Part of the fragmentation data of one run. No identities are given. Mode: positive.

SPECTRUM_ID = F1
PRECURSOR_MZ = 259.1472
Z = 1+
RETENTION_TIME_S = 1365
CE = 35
# peak_mz	abundance
248.9439	1805
236.0046	6489
235.9917	4297
235.9710	2120
230.9328	1469
217.9933	1357
212.9885	10000
212.9761	7598
209.9675	2544
204.2146	1251
175.8592	1453
108.9298	1204
95.1275	1045
92.9628	1172
84.0808	1757
72.9548	1140
72.9020	1982
69.9315	1187
67.0551	1180
66.9668	1237
53.0637	1231
//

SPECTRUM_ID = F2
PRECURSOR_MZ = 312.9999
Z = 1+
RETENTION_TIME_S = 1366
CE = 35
# peak_mz	abundance
307.9372	1787
304.9170	5652
289.9399	5598
286.9070	3503
265.7188	1392
261.2069	1401
214.2641	9446
199.0414	2792
181.0310	2963
176.0254	10000
158.0148	6716
153.0095	3544
149.0232	2385
134.9988	2971
106.9747	1503
104.0812	1307
91.0547	6223
51.0483	1487
//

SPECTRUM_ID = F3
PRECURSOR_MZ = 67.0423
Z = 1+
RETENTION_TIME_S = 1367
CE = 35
# peak_mz	abundance
55.4434	10000
//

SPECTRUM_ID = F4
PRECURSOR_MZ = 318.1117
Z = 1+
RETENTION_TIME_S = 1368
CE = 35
# peak_mz	abundance
318.1116	1202
313.1063	10000
295.0958	7334
294.9374	861
290.0904	8271
288.0751	1829
286.0589	614
272.0793	1444
272.0437	2537
270.0645	2427
268.9458	444
268.0490	877
254.0331	2502
248.0437	5039
230.0331	1494
220.2584	456
219.0172	766
201.0069	876
146.0661	403
128.0558	556
//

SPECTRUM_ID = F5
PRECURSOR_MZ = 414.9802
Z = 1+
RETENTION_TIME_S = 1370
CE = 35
# peak_mz	abundance
399.2957	6157
344.8853	5386
292.9573	4426
251.9803	10000
250.9801	4775
119.0859	6089
107.1368	4231
85.1077	3862
//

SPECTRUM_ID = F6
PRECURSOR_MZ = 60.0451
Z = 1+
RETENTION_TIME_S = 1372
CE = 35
# peak_mz	abundance
60.0815	81
60.0451	10000
//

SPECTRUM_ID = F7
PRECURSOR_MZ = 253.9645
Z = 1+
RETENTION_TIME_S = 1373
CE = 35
# peak_mz	abundance
253.9642	1038
248.9467	3015
230.9488	10000
216.1410	2213
212.9383	8022
//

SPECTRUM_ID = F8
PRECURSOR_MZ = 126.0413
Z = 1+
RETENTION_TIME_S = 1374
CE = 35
# peak_mz	abundance
121.0361	4547
121.0151	7403
120.0373	1192
120.0329	6806
119.0360	4071
103.0257	7280
103.0195	1381
102.0224	10000
101.0256	6138
85.0514	3205
83.0153	1295
77.0832	1139
75.8857	1210
74.9402	1004
55.0734	1066
//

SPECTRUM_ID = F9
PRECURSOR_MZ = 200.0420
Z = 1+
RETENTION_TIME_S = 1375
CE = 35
# peak_mz	abundance
200.0424	908
194.9868	5229
177.0262	10000
176.9883	1342
176.9799	5605
176.9513	1032
168.9869	1223
159.0156	4443
159.0089	801
154.0102	6328
153.0092	1221
152.9737	1059
150.9764	3250
141.0003	721
135.9997	4644
134.0127	921
132.9659	1148
124.9908	789
113.1073	1313
102.0332	688
63.0360	618
61.0834	734
//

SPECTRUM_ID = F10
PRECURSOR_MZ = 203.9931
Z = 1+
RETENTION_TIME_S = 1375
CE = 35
# peak_mz	abundance
198.9880	489
180.9777	447
178.0141	5952
173.0088	3113
154.9981	10000
136.9877	493
//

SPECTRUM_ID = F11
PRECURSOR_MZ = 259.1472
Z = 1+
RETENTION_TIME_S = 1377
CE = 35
# peak_mz	abundance
254.0158	928
253.9690	1808
236.0048	3577
235.9921	4197
235.9712	880
230.9993	1160
230.9326	1483
214.1224	10000
212.9888	8052
212.9765	4275
210.9647	674
209.9683	1594
207.9617	818
194.9785	745
132.1463	745
79.9027	638
77.9368	756
52.9359	813
//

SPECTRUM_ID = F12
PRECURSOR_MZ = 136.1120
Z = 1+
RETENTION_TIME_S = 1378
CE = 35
# peak_mz	abundance
136.1121	10000
121.0888	182
//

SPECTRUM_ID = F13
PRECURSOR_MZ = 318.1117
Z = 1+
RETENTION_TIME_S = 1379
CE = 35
# peak_mz	abundance
318.1115	982
313.1064	10000
295.0957	6807
294.9377	759
290.0904	8584
288.0745	2113
286.0594	426
272.0801	1649
272.0435	1669
270.0642	2073
268.9462	448
268.0489	922
254.0330	2189
248.0437	4651
230.0330	1477
219.0174	1086
216.8622	1395
201.0072	461
//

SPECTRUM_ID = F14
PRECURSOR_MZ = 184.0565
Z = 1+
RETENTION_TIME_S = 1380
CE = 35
# peak_mz	abundance
184.0568	503
179.0694	401
179.0515	1952
179.0240	4348
179.0054	560
178.9335	710
178.0232	969
161.0591	1575
161.0407	5752
161.0135	3484
160.9233	768
156.0078	10000
155.0067	3728
154.0105	438
143.0484	1284
143.0301	2086
137.9974	8374
136.9964	2627
136.0454	2742
135.9998	426
135.0614	3259
119.9878	1112
118.0352	2524
117.0512	3547
113.1075	814
100.0246	699
98.0966	407
//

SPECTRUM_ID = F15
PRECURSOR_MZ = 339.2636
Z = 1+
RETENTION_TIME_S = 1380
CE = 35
# peak_mz	abundance
313.9074	2681
312.9398	2369
312.9082	10000
312.8875	2861
310.9198	1868
304.9164	4719
294.9301	1698
294.9092	2472
290.9360	1985
289.9407	3721
282.9341	3025
276.1959	7310
268.9456	2203
266.9572	6309
234.1856	2103
161.0959	3250
//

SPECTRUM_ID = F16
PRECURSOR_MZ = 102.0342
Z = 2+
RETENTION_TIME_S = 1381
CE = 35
# peak_mz	abundance
120.0238	2139
97.0080	10000
88.0236	1224
79.0185	961
78.9976	888
74.0971	1528
74.0607	1317
72.0815	412
67.5105	585
60.9584	4375
58.0658	436
56.9656	1153
//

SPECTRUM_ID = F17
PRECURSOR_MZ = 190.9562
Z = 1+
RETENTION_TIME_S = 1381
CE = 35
# peak_mz	abundance
190.9563	10000
148.1122	396
129.9095	324
91.1167	321
80.9730	318
71.9692	300
56.0103	322
//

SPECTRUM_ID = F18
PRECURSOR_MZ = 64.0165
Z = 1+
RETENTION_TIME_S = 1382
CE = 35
# peak_mz	abundance
55.1518	10000
50.7952	9077
//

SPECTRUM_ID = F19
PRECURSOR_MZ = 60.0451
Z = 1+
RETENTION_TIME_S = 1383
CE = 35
# peak_mz	abundance
60.0815	80
60.0451	10000
//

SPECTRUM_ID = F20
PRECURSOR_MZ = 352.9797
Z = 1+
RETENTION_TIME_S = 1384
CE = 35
# peak_mz	abundance
326.8846	1367
268.1140	726
239.0212	1031
234.0162	1951
216.0056	3726
214.0329	10000
210.9998	2991
200.2125	861
192.9892	5000
138.0585	697
78.8983	909
//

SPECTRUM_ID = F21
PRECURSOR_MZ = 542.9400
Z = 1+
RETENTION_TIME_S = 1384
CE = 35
# peak_mz	abundance
379.2665	3965
340.9189	5625
338.0216	3921
218.8126	7031
218.8000	10000
146.0144	3716
126.9950	3306
86.0666	3809
82.0771	3105
79.0286	3582
68.0700	3105
66.0766	3345
//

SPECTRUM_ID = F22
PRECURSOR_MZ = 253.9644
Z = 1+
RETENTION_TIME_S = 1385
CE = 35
# peak_mz	abundance
253.9648	1022
248.9468	2268
230.9488	10000
218.0594	1528
212.9383	9956
//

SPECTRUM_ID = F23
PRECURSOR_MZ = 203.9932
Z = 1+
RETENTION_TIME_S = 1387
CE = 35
# peak_mz	abundance
198.9190	410
180.9090	417
178.0141	6489
173.0088	3328
162.9290	833
160.0036	436
154.9982	10000
136.9874	818
136.9496	992
129.9570	495
//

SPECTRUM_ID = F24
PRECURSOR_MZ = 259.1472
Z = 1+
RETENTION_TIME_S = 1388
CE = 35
# peak_mz	abundance
253.9812	1621
236.0039	2607
235.9926	2214
215.0327	10000
215.0194	4644
212.9893	4138
212.9769	3091
209.9684	1647
194.9787	1731
72.9417	1416
72.9240	1205
66.0494	1246
//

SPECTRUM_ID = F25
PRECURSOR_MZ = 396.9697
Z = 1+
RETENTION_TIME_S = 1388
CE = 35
# peak_mz	abundance
379.4075	4858
379.3811	4084
370.8991	10000
318.9381	5342
289.1721	4104
217.9500	8115
217.9378	9043
211.0006	3870
204.0292	3892
128.9535	6079
81.0760	3352
65.9294	3572
//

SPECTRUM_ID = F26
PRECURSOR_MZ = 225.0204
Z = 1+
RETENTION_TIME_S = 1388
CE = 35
# peak_mz	abundance
219.9739	447
216.1416	1099
208.1811	850
201.9633	651
199.0414	1060
198.9711	1844
198.9619	1016
198.9334	638
181.0308	698
180.9603	626
179.0053	1101
176.0254	10000
175.9924	809
158.0149	6494
157.9816	458
153.0094	6655
134.9989	5591
116.9888	410
96.0812	1307
//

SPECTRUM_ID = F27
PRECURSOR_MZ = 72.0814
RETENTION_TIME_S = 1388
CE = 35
# peak_mz	abundance
72.0814	10000
57.0581	798
55.0550	2323
//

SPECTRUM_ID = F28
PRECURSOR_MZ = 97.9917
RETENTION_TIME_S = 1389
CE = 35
# peak_mz	abundance
56.9655	10000
//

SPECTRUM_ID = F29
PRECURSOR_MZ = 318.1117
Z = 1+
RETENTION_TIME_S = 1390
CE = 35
# peak_mz	abundance
318.1119	763
313.1061	10000
295.0956	6963
292.9229	1823
290.0902	7900
288.0745	1632
286.0590	721
272.0798	1655
272.0436	1448
270.0640	1923
268.0484	832
254.0331	2646
248.0435	4651
230.0330	1243
219.0165	791
201.0069	410
128.9534	639
128.0555	517
//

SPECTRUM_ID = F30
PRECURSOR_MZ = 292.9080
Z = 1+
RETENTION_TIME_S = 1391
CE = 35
# peak_mz	abundance
292.9077	2096
226.9364	1079
128.9536	10000
//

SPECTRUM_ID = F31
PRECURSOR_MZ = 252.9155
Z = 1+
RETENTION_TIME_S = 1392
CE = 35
# peak_mz	abundance
226.9364	2773
128.9536	10000
//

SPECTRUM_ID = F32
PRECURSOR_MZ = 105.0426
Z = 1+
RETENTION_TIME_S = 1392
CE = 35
# peak_mz	abundance
87.0556	10000
82.4859	8605
81.6139	8006
80.1897	7967
78.8158	7813
77.3755	8463
72.2369	8266
72.2345	9346
72.1905	7679
69.3135	8582
69.1797	6742
67.3248	7660
66.3552	7600
63.8253	6958
63.5791	7210
//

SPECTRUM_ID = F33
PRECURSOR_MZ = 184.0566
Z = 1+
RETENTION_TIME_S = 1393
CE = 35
# peak_mz	abundance
179.0696	701
179.0511	4561
179.0239	2542
179.0051	555
178.9344	559
178.0228	805
161.0588	2345
161.0407	10000
161.0134	2350
159.0618	603
156.0078	5034
155.0068	2219
143.0483	974
143.0302	2834
137.9975	5527
136.9965	2384
136.0457	3748
135.0614	5469
120.0138	578
119.9877	1014
118.0350	4131
117.0511	5527
113.1077	714
100.0248	1060
69.0231	702
54.9748	487
//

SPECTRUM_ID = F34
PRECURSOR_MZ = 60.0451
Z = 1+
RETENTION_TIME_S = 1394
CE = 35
# peak_mz	abundance
60.0815	73
60.0451	10000
//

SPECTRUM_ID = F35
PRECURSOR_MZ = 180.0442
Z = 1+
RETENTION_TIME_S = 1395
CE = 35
# peak_mz	abundance
174.9917	2275
174.9847	440
157.0285	895
156.9809	894
153.0096	590
152.0230	2559
134.9991	635
134.0125	10000
116.0021	3003
97.9918	786
62.9825	521
57.0707	485
56.9655	1114
//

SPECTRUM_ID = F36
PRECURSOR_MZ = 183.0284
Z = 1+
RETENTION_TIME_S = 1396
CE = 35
# peak_mz	abundance
178.0226	4280
160.0625	643
160.0122	2581
155.0068	10000
153.0093	525
142.0519	500
136.9963	7603
135.9998	507
135.9919	539
//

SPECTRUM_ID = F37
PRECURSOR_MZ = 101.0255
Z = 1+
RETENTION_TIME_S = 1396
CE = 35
# peak_mz	abundance
101.0255	5016
59.0610	10000
//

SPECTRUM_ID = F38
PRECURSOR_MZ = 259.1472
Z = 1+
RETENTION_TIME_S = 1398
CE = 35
# peak_mz	abundance
218.0976	10000
196.7856	2393
174.0014	2086
158.8253	2290
124.8895	2327
66.9989	2057
54.9656	2095
//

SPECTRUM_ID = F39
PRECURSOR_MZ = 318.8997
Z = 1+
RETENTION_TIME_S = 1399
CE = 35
# peak_mz	abundance
274.9100	2620
234.9178	544
128.9536	10000
//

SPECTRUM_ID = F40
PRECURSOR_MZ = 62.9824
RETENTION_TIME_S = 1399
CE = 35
# peak_mz	abundance
62.9825	10000
62.5753	101
61.9316	109
61.8512	113
//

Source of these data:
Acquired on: Q Exactive
Sample: latitude and longitude as deposited: 48.15 N, 123.01 W; treatment: 13C7,15N-labelled homarine; material: marine particulate matter on filter; dose: 90 nM; setting: Puget Sound seawater, 8 m depth, summer; time: 48 hours; method: HILIC positive mode DDA
Project: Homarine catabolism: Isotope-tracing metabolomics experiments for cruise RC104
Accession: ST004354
